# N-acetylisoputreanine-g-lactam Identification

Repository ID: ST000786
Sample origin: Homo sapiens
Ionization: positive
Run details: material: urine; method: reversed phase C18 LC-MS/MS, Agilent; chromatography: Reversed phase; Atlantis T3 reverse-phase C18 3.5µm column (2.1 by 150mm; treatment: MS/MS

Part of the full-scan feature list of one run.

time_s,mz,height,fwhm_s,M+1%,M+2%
112,765.637,5.0e3,8,-,-
112,440.814,3.5e3,8,-,-
112,1226.408,3.3e3,8,-,-
113,90.978,2.6e5,11,-,-
113,158.966,3.5e4,11,-,-
113,148.938,2.2e4,9,-,-
113,1060.482,4.2e3,8,-,-
115,140.982,5.5e4,8,-,-
115,151.011,4.9e4,6,-,-
115,198.865,8.0e3,11,-,-
115,196.868,7.0e3,9,-,-
117,83.023,3.7e6,8,2,-
117,143.055,1.4e5,8,-,-
117,202.984,3.8e4,8,-,-
117,200.910,2.5e4,9,-,-
119,61.041,2.7e6,15,2,-
119,121.074,3.2e5,15,4,-
119,502.830,1.6e4,8,-,-
121,615.891,2.0e4,6,-,-
121,121.168,1.1e4,13,-,-
121,735.852,1.1e4,6,-,-
121,61.303,6.6e3,9,-,-
121,78.068,4.4e3,13,-,-
121,61.393,3.9e3,9,-,-
123,227.130,1.9e6,9,11,1
123,136.051,7.9e5,8,5,-
123,249.112,4.1e5,8,11,-
123,114.264,2.8e5,11,-,-
123,369.072,1.4e5,9,12,-
123,256.011,8.6e4,9,7,-
123,375.971,6.3e4,8,-,-
123,114.622,5.7e4,9,-,-
123,489.031,3.7e4,6,-,-
123,495.931,2.1e4,8,-,-
123,706.971,1.6e4,6,-,-
123,593.909,8.3e3,11,-,-
125,114.069,1.4e7,11,7,-
125,114.292,2.5e5,8,9,-
125,114.326,1.7e5,8,-,-
125,114.392,1.3e5,8,-,-
125,114.420,1.1e5,8,-,-
125,227.256,9.7e4,13,-,-
125,114.495,8.4e4,9,-,-
125,86.073,7.6e4,11,-,-
125,587.010,1.8e4,8,-,-
125,684.987,1.7e4,8,-,-
125,362.171,1.3e4,8,-,-
125,482.130,1.2e4,8,-,-
125,924.912,4.2e3,8,-,-
127,467.050,1.7e4,9,-,-
127,473.949,9.6e3,9,-,-
129,353.988,2.9e4,9,-,-
129,571.929,7.4e3,8,-,-
131,496.171,1.1e4,8,-,-
131,594.147,7.8e3,8,-,-
131,812.086,6.8e3,6,-,-
131,714.110,6.0e3,6,-,-
131,1041.137,5.7e3,6,-,-
131,692.123,5.7e3,6,-,-
131,921.175,5.2e3,6,-,-
131,910.060,4.9e3,8,-,-
131,1030.023,3.4e3,9,-,-
132,263.151,2.8e5,9,11,-
132,154.061,2.0e5,11,6,-
132,245.140,6.4e4,9,-,-
132,285.133,6.0e4,9,10,-
132,525.292,3.0e4,6,-,-
132,383.110,2.3e4,9,-,-
132,514.182,2.2e4,8,17,-
132,394.220,2.1e4,6,-,-
132,612.160,2.0e4,8,17,-
132,416.203,1.9e4,6,-,-
132,87.062,1.8e4,8,-,-
132,90.140,1.6e4,9,-,-
132,492.199,1.4e4,6,-,-
132,743.232,1.4e4,8,-,-
132,732.118,1.3e4,8,-,-
132,841.208,1.2e4,8,-,-
132,961.169,1.1e4,8,-,-
132,481.088,8.0e3,11,-,-
132,634.139,8.0e3,9,-,-
132,710.137,6.6e3,8,-,-
132,863.192,6.6e3,6,-,-
132,939.181,6.0e3,8,-,-
132,90.170,4.4e3,8,-,-
132,525.054,3.6e3,8,-,-
132,754.099,3.6e3,8,-,-
134,132.080,1.2e7,9,7,1
134,90.056,3.9e5,9,4,-
134,132.287,2.6e5,8,-,-
134,132.319,2.2e5,9,-,-
134,132.426,1.1e5,9,-,-
134,274.022,3.7e4,11,-,-
134,405.092,1.9e4,9,-,-
134,503.071,1.5e4,11,12,-
134,601.048,1.3e4,11,-,-
134,830.099,8.8e3,9,-,-
134,1059.144,8.1e3,8,-,-
134,623.031,7.2e3,9,-,-
134,928.075,4.6e3,8,-,-
